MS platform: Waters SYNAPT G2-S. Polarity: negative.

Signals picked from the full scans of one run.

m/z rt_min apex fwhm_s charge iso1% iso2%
306.9205 0.85 4.2e2 29 - - -
185.8846 0.91 3.3e2 44 - - -
171.9464 0.99 6.2e2 20 - - -
387.0338 1.05 6.0e2 20 - - -
409.0059 1.05 3.1e2 20 - - -
247.9633 1.11 2.9e2 17 - - -
591.1813 1.19 7.6e2 20 - - -
330.1172 1.19 7.0e2 17 - - -
304.0716 1.19 6.6e2 17 - - -
242.0651 1.19 6.3e2 15 - - -
273.0310 1.19 5.1e2 25 - - -
254.0650 1.19 4.7e2 20 - - -
402.0385 1.24 5.8e2 28 - - -
295.1286 1.24 4.4e2 12 - - -
341.0278 1.33 7.5e2 17 - - -
270.0954 1.33 5.6e2 23 - - -
350.0986 1.33 4.0e2 25 - - -
286.9708 1.33 3.8e2 37 - - -
237.0910 1.33 3.4e2 23 - - -
292.9873 1.33 3.0e2 73 - - -
224.0240 1.38 5.1e2 32 - - -
454.1939 1.38 5.0e2 16 - - -
418.1698 1.38 3.3e2 20 - - -
254.9270 1.46 4.8e2 36 - - -
232.9980 1.46 4.6e2 20 - - -
290.1008 1.46 3.8e2 15 - - -
186.9291 1.46 3.7e2 40 - - -
160.8924 1.46 2.6e2 166 - - -
274.1304 1.46 2.2e2 23 - - -
327.9555 1.52 3.6e2 28 - - -
254.9180 1.52 3.4e2 40 - - -
329.8745 1.52 2.7e2 32 - - -
279.8577 1.52 2.6e2 28 - - -
261.8493 1.52 2.3e2 23 - - -
427.8595 1.52 2.3e2 36 - - -
186.9395 1.52 2.2e2 23 - - -
291.8838 1.58 4.1e2 56 - - -
465.8481 1.58 4.0e2 20 - - -
323.9789 1.58 3.7e2 52 - - -
285.9085 1.58 3.0e2 23 - - -
206.9729 1.58 2.2e2 28 - - -
245.8966 1.58 2.2e2 32 - - -
164.8951 1.58 2.1e2 43 - - -
297.9014 1.66 3.9e2 63 - - -
161.9258 1.66 3.5e2 45 - - -
237.9069 1.66 2.7e2 20 - - -
154.0617 1.66 2.3e2 28 - - -
290.8867 1.66 2.2e2 68 - - -
362.0170 1.71 6.1e2 20 - - -
276.0852 1.71 5.6e2 20 - - -
172.0611 1.71 5.4e2 25 - - -
199.0075 1.79 7.9e2 21 - - -
392.1210 1.79 6.6e2 41 - - -
306.0754 1.79 5.1e2 28 - - -
214.0725 1.79 1.6e2 28 - - -
149.0240 1.85 4.1e2 20 - - -
174.0230 1.85 3.5e2 25 - - -
161.0455 1.85 3.2e2 25 - - -
167.0327 1.93 7.3e2 28 - - -
221.0935 1.93 7.0e2 12 - - -
180.0667 1.99 7.7e2 25 - - -
135.0451 1.99 7.6e2 33 - - -
164.9270 1.99 3.4e2 81 - - -
331.0917 1.99 3.0e2 61 - - -
225.0608 1.99 2.3e2 28 - - -
311.1692 1.99 2.3e2 133 - - -
339.9122 1.99 2.2e2 85 - - -
500.2801 2.05 8.0e2 15 - - -
524.2797 2.05 7.1e2 20 1 47 -
766.5370 2.05 1.9e2 32 - - -
230.1031 2.13 5.7e2 13 - - -
363.1221 2.13 5.1e2 17 - - -
159.0661 2.19 7.1e2 32 - - -
188.0921 2.19 4.2e2 33 - - -
227.0671 2.19 3.5e2 33 - - -
236.9292 2.19 3.1e2 45 - - -
283.2644 2.32 6.0e2 146 - - -
359.8714 2.32 3.1e2 32 - - -
687.2781 2.32 2.7e2 40 - - -
309.0998 2.32 2.1e2 28 - - -
258.9159 2.40 3.5e2 25 - - -
267.0726 2.40 3.1e2 48 - - -
562.3151 2.40 2.8e2 28 - - -
350.1099 2.40 2.2e2 56 - - -
597.3068 2.46 5.9e2 37 1 33 -
231.9316 2.46 2.9e2 113 - - -
114.9893 2.46 2.3e2 61 - - -
240.8715 2.46 1.9e2 60 - - -
724.8738 2.46 1.8e2 33 - - -
536.8856 2.52 3.4e2 73 - - -
156.8947 2.52 2.7e2 88 - - -
766.5417 2.60 4.7e2 60 1 55 -
328.9038 2.60 4.6e2 81 - - -
480.3100 2.60 3.6e2 69 - - -
309.1039 2.60 2.5e2 28 - - -
225.0610 2.60 2.2e2 23 - - -
188.0097 2.60 2.1e2 25 - - -
742.5404 2.60 2.0e2 36 - - -
150.0559 2.66 2.9e2 33 - - -
352.8514 2.66 2.6e2 21 - - -
272.8807 2.66 2.3e2 61 - - -
534.8455 2.66 2.1e2 28 - - -
186.9349 2.66 1.8e2 23 - - -
291.8809 2.74 3.2e2 28 - - -
102.9706 2.74 2.9e2 52 - - -
527.8193 2.74 2.4e2 40 - - -
803.5661 2.74 1.6e2 40 - - -
240.9097 2.79 7.5e2 126 - - -
762.5111 2.79 4.1e2 56 - - -
175.9594 2.79 3.2e2 101 - - -
249.9616 2.79 2.7e2 23 - - -
307.8560 2.79 1.9e2 96 - - -
236.9299 2.87 1.9e2 32 - - -
397.8268 2.93 1.9e2 36 - - -
290.0872 2.93 1.6e2 48 - - -
465.8485 2.99 5.1e2 60 - - -
599.3205 2.99 4.8e2 93 - - -
102.9564 2.99 3.5e2 65 - - -
440.8895 2.99 2.4e2 53 - - -
113.9890 2.99 2.4e2 40 - - -
439.8206 2.99 1.6e2 36 - - -
279.8570 3.07 2.6e2 56 - - -
358.8755 3.07 1.6e2 45 - - -
371.9003 3.13 5.5e2 73 - - -
238.9320 3.13 3.7e2 184 - - -
650.8689 3.13 3.3e2 89 - - -
427.8617 3.13 3.1e2 45 - - -
241.9011 3.13 2.2e2 65 - - -
323.8564 3.13 2.1e2 48 - - -
318.8839 3.13 1.3e2 36 - - -
167.9182 3.21 6.9e2 225 - - -
417.1223 3.21 4.6e2 16 - - -
530.2780 3.21 4.6e2 40 - - -
330.8806 3.21 2.8e2 43 - - -
764.5220 3.21 2.6e2 88 - - -
464.8834 3.21 1.6e2 33 - - -
361.0132 3.21 1.5e2 33 - - -
256.1186 3.26 6.3e2 28 - - -
342.8730 3.26 6.0e2 68 - - -
326.9041 3.26 3.6e2 108 - - -
118.9266 3.26 3.3e2 60 - - -
237.9092 3.26 3.3e2 32 - - -
158.9782 3.26 3.2e2 149 - - -
306.9188 3.26 2.8e2 184 - - -
322.9039 3.26 1.9e2 36 - - -
127.0146 3.26 1.6e2 45 - - -
375.8785 3.34 6.4e2 93 - - -
150.9154 3.34 4.6e2 234 - - -
738.5091 3.34 2.7e2 40 - - -
107.0501 3.34 2.4e2 36 - - -
394.8913 3.40 4.2e2 138 - - -
146.9379 3.40 3.7e2 93 - - -
258.9151 3.40 3.0e2 28 - - -
176.9590 3.40 2.4e2 48 - - -
359.8714 3.40 1.5e2 41 - - -
339.8670 3.46 5.8e2 229 - - -
307.8909 3.46 3.2e2 101 - - -
317.9516 3.46 3.1e2 205 - - -
249.9641 3.46 2.7e2 172 - - -
309.1011 3.46 2.6e2 101 - - -
830.5206 3.46 2.5e2 28 - - -
466.8526 3.46 2.4e2 169 - - -
178.9784 3.46 1.9e2 48 - - -
196.0244 3.54 2.7e2 28 - - -
121.0292 3.54 2.4e2 60 - - -
565.8051 3.54 2.4e2 48 - - -
514.8946 3.60 6.0e2 73 - - -
349.0033 3.60 4.9e2 16 - - -
656.8854 3.60 4.2e2 76 - - -
272.8788 3.60 2.3e2 28 - - -
330.8998 3.60 2.1e2 91 - - -
131.9697 3.60 1.3e2 36 - - -
389.0317 3.68 7.9e2 20 - - -
304.9139 3.68 5.5e2 108 - - -
241.0875 3.68 4.4e2 16 - - -
261.8502 3.68 4.1e2 73 - - -
582.8815 3.68 3.9e2 41 - - -
439.8886 3.68 2.9e2 164 - - -
497.8178 3.68 2.2e2 25 - - -
546.8359 3.68 1.6e2 28 - - -
342.8765 3.73 3.5e2 40 - - -
543.8251 3.73 3.3e2 121 - - -
468.8975 3.73 2.8e2 88 - - -
233.9310 3.73 2.7e2 109 - - -
146.9314 3.73 1.9e2 93 - - -
261.8889 3.73 1.5e2 36 - - -
329.8725 3.81 4.8e2 73 - - -
633.7968 3.81 2.7e2 73 - - -
154.9472 3.81 2.6e2 60 - - -
496.2669 3.81 2.2e2 32 - - -
533.8362 3.87 4.3e2 132 - - -
317.8810 3.93 6.6e2 197 - - -
356.8316 3.93 3.6e2 96 - - -
427.8619 3.93 2.5e2 20 - - -
336.8571 3.93 2.5e2 68 - - -
351.0583 4.01 3.9e2 21 - - -
114.9888 4.01 3.5e2 33 - - -
236.9298 4.01 3.0e2 48 - - -
152.9232 4.01 2.4e2 101 - - -
210.9494 4.01 1.8e2 20 - - -
268.8687 4.06 4.5e2 154 - - -
424.8184 4.06 4.3e2 157 - - -
255.1138 4.06 3.6e2 16 - - -
830.5223 4.06 3.0e2 53 - - -
830.5018 4.06 2.2e2 28 - - -
400.9115 4.06 2.0e2 40 - - -
321.8573 4.14 2.8e2 41 - - -
166.9103 4.20 4.2e2 100 - - -
149.9078 4.28 3.8e2 126 - - -
134.8648 4.28 1.5e2 28 - - -
291.8837 4.34 4.7e2 201 - - -
254.9187 4.34 3.7e2 56 - - -
372.9014 4.34 3.3e2 45 - - -
339.2008 4.34 2.7e2 117 - - -
440.8889 4.34 1.7e2 76 - - -
247.8940 4.34 1.5e2 36 - - -
588.8990 4.40 6.2e2 113 - - -
190.9285 4.40 5.4e2 152 - - -
148.8996 4.40 3.4e2 40 - - -
241.9003 4.40 2.6e2 40 - - -
118.9663 4.40 2.2e2 84 - - -
274.8858 4.48 7.1e2 189 - - -
398.8675 4.48 4.2e2 16 - - -
543.8284 4.48 3.6e2 36 - - -
524.3005 4.48 2.7e2 76 - - -
520.9113 4.53 7.6e2 108 - - -
211.9085 4.53 6.6e2 201 - - -
143.9352 4.53 3.6e2 129 - - -
492.8058 4.53 3.5e2 73 - - -
507.8103 4.53 3.5e2 60 - - -
285.9095 4.53 3.3e2 101 - - -
227.8852 4.53 2.6e2 64 - - -
262.8585 4.53 2.1e2 96 - - -
446.9057 4.61 6.2e2 49 - - -
465.8483 4.61 5.6e2 96 - - -
186.9293 4.61 3.5e2 132 - - -
433.8756 4.61 3.4e2 141 - - -
206.8980 4.61 3.4e2 71 - - -
178.9781 4.61 2.5e2 21 - - -
244.8809 4.61 2.4e2 40 - - -
376.0867 4.67 4.3e2 100 - - -
200.8812 4.67 3.2e2 232 - - -
229.8744 4.67 3.2e2 76 - - -
159.8941 4.67 2.8e2 91 - - -
240.8716 4.67 2.2e2 56 - - -
397.0037 4.67 2.1e2 41 - - -
146.9383 4.75 5.3e2 60 - - -
352.8541 4.75 4.8e2 104 - - -
307.8560 4.75 2.3e2 48 - - -
326.9012 4.75 2.2e2 40 - - -
804.5762 4.75 1.8e2 33 - - -
697.3600 4.75 1.7e2 36 - - -
171.1026 4.81 5.2e2 20 - - -
145.0619 4.81 2.4e2 23 - - -
322.9149 4.81 2.2e2 41 - - -
193.9177 4.81 1.4e2 20 - - -
375.8786 4.87 7.9e2 128 - - -
178.0508 4.87 6.6e2 28 - - -
601.8218 4.87 3.7e2 68 - - -
354.1561 4.87 3.2e2 25 - - -
611.8141 4.87 2.7e2 104 - - -
439.8230 4.87 2.6e2 80 - - -
511.8554 4.87 2.4e2 104 - - -
297.9010 4.94 6.0e2 63 - - -
162.8932 4.94 4.0e2 117 - - -
335.8908 4.94 3.5e2 197 - - -
410.8605 4.94 3.3e2 137 - - -
254.9260 4.94 3.2e2 84 - - -
356.8285 5.00 4.6e2 33 - - -
420.8417 5.00 3.8e2 185 - - -
102.9707 5.00 2.9e2 76 - - -
170.0452 5.00 2.9e2 77 - - -
495.8472 5.00 2.0e2 41 - - -
237.9076 5.08 4.7e2 141 - - -
114.9885 5.08 3.7e2 65 - - -
102.9485 5.08 3.2e2 262 - - -
459.8376 5.08 2.4e2 21 - - -
240.9104 5.14 5.8e2 73 - - -
196.9147 5.14 3.7e2 33 - - -
385.8715 5.14 2.9e2 161 - - -
260.9167 5.14 2.6e2 129 - - -
443.8655 5.22 6.0e2 68 - - -
271.8750 5.22 4.8e2 229 - - -
359.8732 5.22 3.9e2 88 - - -
156.8948 5.22 2.5e2 113 - - -
100.9333 5.22 2.3e2 169 - - -
534.8398 5.22 1.9e2 56 - - -
163.9413 5.28 4.8e2 118 - - -
240.9026 5.28 4.4e2 65 - - -
323.8547 5.28 3.2e2 76 - - -
427.8586 5.28 3.1e2 113 - - -
129.9758 5.28 2.8e2 65 - - -
325.1831 5.28 2.4e2 23 - - -
492.8056 5.28 2.4e2 49 - - -
218.9816 5.28 2.4e2 25 - - -
185.8854 5.28 1.6e2 36 - - -
205.9366 5.33 4.3e2 16 - - -
158.9786 5.33 3.3e2 69 - - -
178.9488 5.33 3.2e2 52 - - -
100.9256 5.33 2.1e2 40 - - -
376.8811 5.33 1.9e2 28 - - -
597.7791 5.33 1.4e2 16 - - -
326.9049 5.41 3.8e2 32 - - -
656.8851 5.41 3.3e2 104 - - -
318.8792 5.41 1.6e2 28 - - -
475.8389 5.47 7.0e2 68 - - -
263.8777 5.47 4.0e2 48 - - -
149.9080 5.47 3.0e2 40 - - -
265.8751 5.47 2.8e2 36 - - -
536.8859 5.47 1.9e2 61 - - -
407.8506 5.55 5.9e2 64 - - -
514.8947 5.55 5.2e2 48 - - -
650.8706 5.55 2.7e2 104 - - -
188.0108 5.55 2.5e2 33 - - -
330.8774 5.55 2.2e2 20 - - -
114.9338 5.61 3.6e2 45 - - -
740.5173 5.61 2.7e2 16 - - -
421.8123 5.61 1.5e2 40 - - -
371.9013 5.69 5.2e2 132 - - -
290.8858 5.69 3.4e2 71 - - -
117.9358 5.69 3.3e2 201 - - -
611.8168 5.69 2.4e2 28 - - -
439.8901 5.69 2.4e2 52 - - -
307.8546 5.69 1.8e2 32 - - -
161.9254 5.75 4.2e2 230 - - -
328.9039 5.75 4.1e2 37 - - -
192.9293 5.80 4.9e2 40 - - -
172.9922 5.80 3.0e2 37 - - -
178.0488 5.80 2.9e2 36 - - -
194.9250 5.80 2.8e2 36 - - -
702.4017 5.88 4.7e2 24 - - -
265.8277 5.88 3.1e2 157 - - -
844.4936 5.94 5.9e2 61 - - -
181.9744 5.94 5.7e2 20 - - -
600.3234 5.94 5.4e2 34 - - -
842.4828 5.94 4.3e2 73 - - -
683.3407 5.94 3.9e2 73 - - -
150.0015 5.94 3.7e2 24 - - -
824.4744 6.02 7.6e2 24 - - -
697.3587 6.02 7.6e2 25 - - -
725.3881 6.02 5.8e2 20 - - -
713.3533 6.02 5.6e2 57 - - -
723.3730 6.02 5.2e2 32 - - -
724.3762 6.02 4.3e2 29 - - -
835.5533 6.02 4.3e2 24 - - -
846.5127 6.08 7.1e2 29 1 43 -
840.4723 6.08 3.4e2 25 - - -
836.5004 6.08 2.7e2 49 - - -
772.5134 6.16 6.2e2 32 - - -
816.5433 6.16 5.2e2 53 - - -
622.3374 6.16 4.0e2 37 - - -
810.4928 6.16 3.8e2 41 - - -
794.5005 6.22 5.4e2 66 - - -
770.4953 6.22 4.8e2 34 - - -
728.4182 6.22 2.5e2 37 - - -
798.5317 6.28 7.6e2 53 - - -
815.5577 6.28 7.5e2 34 - - -
822.5282 6.28 4.5e2 29 - - -
756.5175 6.28 3.8e2 29 - - -
838.5270 6.28 3.7e2 29 - - -
758.4933 6.28 3.5e2 34 - - -
775.5990 6.36 7.5e2 95 - - -
746.5034 6.36 6.7e2 42 1 70 -
775.5337 6.36 6.3e2 46 - - -
796.5164 6.36 6.0e2 87 - - -
780.5211 6.36 4.3e2 32 - - -
820.4683 6.36 3.7e2 37 - - -
730.5042 6.36 3.2e2 24 - - -
840.5080 6.36 3.2e2 46 - - -
841.5408 6.36 3.0e2 41 - - -
814.4356 6.42 6.3e2 95 - - -
824.4962 6.42 6.0e2 107 - - -
846.4813 6.42 5.7e2 24 - - -
715.5797 6.42 4.1e2 102 - - -
846.5458 6.42 3.8e2 17 - - -
636.3539 6.42 3.3e2 78 - - -
773.5191 6.42 2.3e2 25 - - -
423.2760 6.50 7.6e2 50 - - -
846.4732 6.50 6.8e2 58 - - -
838.4345 6.50 6.3e2 41 - - -
844.6060 6.50 5.0e2 24 - - -
810.5668 6.50 4.1e2 37 - - -
822.4945 6.50 4.1e2 100 - - -
818.5272 6.50 3.9e2 46 - - -
688.4972 6.50 3.8e2 24 - - -
796.4707 6.50 3.6e2 41 - - -
279.2335 6.56 4.3e2 41 - - -
840.5790 6.56 4.1e2 50 - - -
750.5133 6.56 3.8e2 33 - - -
844.5491 6.56 3.7e2 36 - - -
820.5729 6.56 3.4e2 58 - - -
702.3992 6.56 3.1e2 24 - - -
662.3301 6.64 5.9e2 58 - - -
279.1259 6.64 5.8e2 34 - - -
678.3606 6.64 5.4e2 61 - - -
772.5251 6.64 5.3e2 33 - - -
801.5530 6.64 5.0e2 49 - - -
844.4683 6.64 5.0e2 95 - - -
849.5540 6.64 4.3e2 37 - - -
781.4922 6.64 3.9e2 21 - - -
